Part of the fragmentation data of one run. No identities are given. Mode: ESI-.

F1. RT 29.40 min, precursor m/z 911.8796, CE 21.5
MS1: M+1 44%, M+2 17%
| M/Z | I(rel) |
| --- | --- |
| 149.0432 | 4 |
| 250.0677 | 4 |
| 252.0432 | 5 |
| 625.7615 | 5 |
| 851.8172 | 12 |
| 911.8784 | 100 |

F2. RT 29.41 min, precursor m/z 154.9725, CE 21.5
| M/Z | I(rel) |
| --- | --- |
| 58.9899 | 13 |
| 60.9856 | 28 |
| 68.9942 | 18 |
| 111.0800 | 2 |
| 112.9841 | 100 |
| 154.9723 | 3 |

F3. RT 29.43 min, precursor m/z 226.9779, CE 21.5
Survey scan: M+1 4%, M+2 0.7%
| M/Z | I(rel) |
| --- | --- |
| 68.9942 | 7 |
| 70.3722 | 1 |
| 112.9841 | 100 |

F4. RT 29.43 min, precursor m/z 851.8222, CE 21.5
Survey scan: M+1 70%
| M/Z | I(rel) |
| --- | --- |
| 142.1441 | 1 |
| 219.2634 | 1 |
| 496.5446 | 1 |
| 807.8322 | 3 |
| 851.8220 | 100 |

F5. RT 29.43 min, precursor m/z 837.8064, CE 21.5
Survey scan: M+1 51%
| M/Z | I(rel) |
| --- | --- |
| 59.9573 | 1 |
| 93.0927 | 6 |
| 175.8724 | 1 |
| 659.3823 | 1 |
| 793.8177 | 3 |
| 837.8065 | 100 |

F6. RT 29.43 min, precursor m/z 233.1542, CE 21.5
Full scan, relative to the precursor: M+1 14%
| M/Z | I(rel) |
| --- | --- |
| 55.0193 | 1 |
| 83.0487 | 3 |
| 112.9841 | 4 |
| 125.0471 | 1 |
| 138.9987 | 20 |
| 167.9982 | 2 |
| 176.9421 | 2 |
| 188.9420 | 4 |
| 200.9394 | 3 |
| 201.8783 | 3 |
| 201.9396 | 3 |
| 233.1543 | 100 |

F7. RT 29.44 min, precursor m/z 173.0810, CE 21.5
| M/Z | I(rel) |
| --- | --- |
| 59.0122 | 6 |
| 61.9869 | 7 |
| 111.0800 | 56 |
| 112.9843 | 11 |
| 116.9270 | 5 |
| 129.0914 | 6 |
| 129.8779 | 14 |
| 143.8182 | 6 |
| 173.0809 | 100 |

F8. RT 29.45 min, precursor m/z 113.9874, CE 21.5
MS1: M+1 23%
| M/Z | I(rel) |
| --- | --- |
| 57.0330 | 4 |
| 58.0886 | 2 |
| 59.0487 | 3 |
| 68.9942 | 100 |
| 69.9975 | 79 |
| 71.0519 | 2 |
| 97.9300 | 3 |
| 113.9875 | 18 |

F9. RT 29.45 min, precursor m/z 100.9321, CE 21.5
| M/Z | I(rel) |
| --- | --- |
| 54.0567 | 2 |
| 55.9478 | 2 |
| 70.9145 | 2 |
| 90.0886 | 2 |
| 100.9320 | 100 |

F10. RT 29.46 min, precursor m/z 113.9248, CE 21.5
| M/Z | I(rel) |
| --- | --- |
| 57.0328 | 3 |
| 59.0488 | 5 |
| 68.9942 | 100 |
| 69.9975 | 86 |
| 71.0005 | 4 |
| 71.0047 | 9 |
| 97.9300 | 4 |
| 113.9249 | 24 |

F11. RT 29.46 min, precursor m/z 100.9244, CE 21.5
| M/Z | I(rel) |
| --- | --- |
| 60.0623 | 4 |
| 78.9454 | 4 |
| 96.0407 | 5 |
| 100.9245 | 100 |

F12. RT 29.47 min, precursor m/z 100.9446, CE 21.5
| M/Z | I(rel) |
| --- | --- |
| 99.9243 | 29 |
| 100.9245 | 56 |
| 100.9321 | 100 |
| 100.9446 | 82 |

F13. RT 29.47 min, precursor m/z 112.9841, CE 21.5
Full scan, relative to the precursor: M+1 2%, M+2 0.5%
| M/Z | I(rel) |
| --- | --- |
| 59.0487 | 2 |
| 68.9942 | 100 |
| 112.9842 | 11 |

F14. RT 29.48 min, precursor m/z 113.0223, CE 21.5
| M/Z | I(rel) |
| --- | --- |
| 57.0331 | 1 |
| 59.0487 | 2 |
| 68.9942 | 100 |

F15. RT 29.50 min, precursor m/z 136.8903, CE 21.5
| M/Z | I(rel) |
| --- | --- |
| 56.0565 | 2 |
| 81.1090 | 2 |
| 93.0332 | 11 |
| 93.0443 | 8 |
| 136.8904 | 100 |

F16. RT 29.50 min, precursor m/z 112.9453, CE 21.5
| M/Z | I(rel) |
| --- | --- |
| 59.0487 | 2 |
| 68.9942 | 100 |

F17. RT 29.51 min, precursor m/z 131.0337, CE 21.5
| M/Z | I(rel) |
| --- | --- |
| 85.0644 | 92 |
| 87.0436 | 100 |
| 99.9243 | 88 |
| 113.9248 | 78 |
| 131.0338 | 61 |

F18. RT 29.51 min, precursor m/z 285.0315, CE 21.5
| M/Z | I(rel) |
| --- | --- |
| 51.9622 | 2 |
| 66.0704 | 2 |
| 111.1307 | 2 |
| 112.9842 | 17 |
| 158.8896 | 9 |
| 252.8768 | 100 |

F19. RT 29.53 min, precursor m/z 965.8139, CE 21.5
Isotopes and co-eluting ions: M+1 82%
| M/Z | I(rel) |
| --- | --- |
| 68.9942 | 15 |
| 112.9842 | 100 |
| 344.6575 | 1 |
| 851.8210 | 25 |

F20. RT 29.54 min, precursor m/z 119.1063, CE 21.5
| M/Z | I(rel) |
| --- | --- |
| 61.9868 | 100 |
| 96.0758 | 33 |
| 100.9242 | 79 |
| 101.9226 | 68 |

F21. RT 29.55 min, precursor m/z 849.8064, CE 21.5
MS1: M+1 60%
| M/Z | I(rel) |
| --- | --- |
| 320.0591 | 1 |
| 805.8246 | 2 |
| 849.8067 | 100 |

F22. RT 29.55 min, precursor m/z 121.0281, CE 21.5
| M/Z | I(rel) |
| --- | --- |
| 102.0429 | 2 |
| 108.1448 | 2 |
| 110.9101 | 2 |
| 121.0281 | 100 |

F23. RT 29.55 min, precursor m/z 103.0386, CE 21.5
| M/Z | I(rel) |
| --- | --- |
| 57.0331 | 100 |
| 59.0486 | 32 |
| 103.0386 | 21 |

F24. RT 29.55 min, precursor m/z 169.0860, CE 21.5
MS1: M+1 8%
| M/Z | I(rel) |
| --- | --- |
| 56.0124 | 4 |
| 67.9096 | 4 |
| 71.0485 | 6 |
| 125.0592 | 6 |
| 125.0958 | 100 |
| 134.8649 | 4 |
| 169.0858 | 29 |

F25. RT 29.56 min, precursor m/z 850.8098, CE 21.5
| M/Z | I(rel) |
| --- | --- |
| 101.9563 | 1 |
| 135.8445 | 1 |
| 266.1823 | 1 |
| 274.8055 | 1 |
| 303.6864 | 1 |
| 527.3910 | 1 |
| 552.1091 | 1 |
| 806.8223 | 1 |
| 807.8284 | 1 |
| 850.8098 | 100 |

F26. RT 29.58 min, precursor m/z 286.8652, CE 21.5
| M/Z | I(rel) |
| --- | --- |
| 112.9841 | 8 |
| 160.8876 | 10 |
| 254.8752 | 100 |
| 286.8656 | 5 |

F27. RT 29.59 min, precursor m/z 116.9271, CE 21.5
| M/Z | I(rel) |
| --- | --- |
| 70.8797 | 1 |
| 73.0280 | 2 |
| 99.9243 | 9 |
| 100.9245 | 1 |
| 116.9271 | 100 |

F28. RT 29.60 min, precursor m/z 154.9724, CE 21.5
| M/Z | I(rel) |
| --- | --- |
| 58.9899 | 11 |
| 60.9856 | 25 |
| 68.9942 | 17 |
| 95.0491 | 1 |
| 101.0366 | 3 |
| 111.0437 | 2 |
| 111.0796 | 2 |
| 112.9841 | 100 |
| 122.8504 | 1 |
| 154.9723 | 3 |

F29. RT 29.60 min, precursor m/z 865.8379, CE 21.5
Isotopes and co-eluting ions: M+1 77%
| M/Z | I(rel) |
| --- | --- |
| 70.8949 | 3 |
| 70.8991 | 2 |
| 251.1732 | 1 |
| 597.6236 | 1 |
| 775.0000 | 1 |
| 821.8513 | 3 |
| 865.8380 | 100 |

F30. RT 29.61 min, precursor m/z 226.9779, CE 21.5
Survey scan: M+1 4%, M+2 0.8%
| M/Z | I(rel) |
| --- | --- |
| 68.9942 | 8 |
| 112.9841 | 100 |

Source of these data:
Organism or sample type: Solanum lycopersicum
MS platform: Thermo Q Exactive Plus Orbitrap
Treatment: hypoxia (48 h waterlogging)
Material: roots
Extract: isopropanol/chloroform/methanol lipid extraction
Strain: Moneymaker
Method: C30 reversed phase, negative mode
This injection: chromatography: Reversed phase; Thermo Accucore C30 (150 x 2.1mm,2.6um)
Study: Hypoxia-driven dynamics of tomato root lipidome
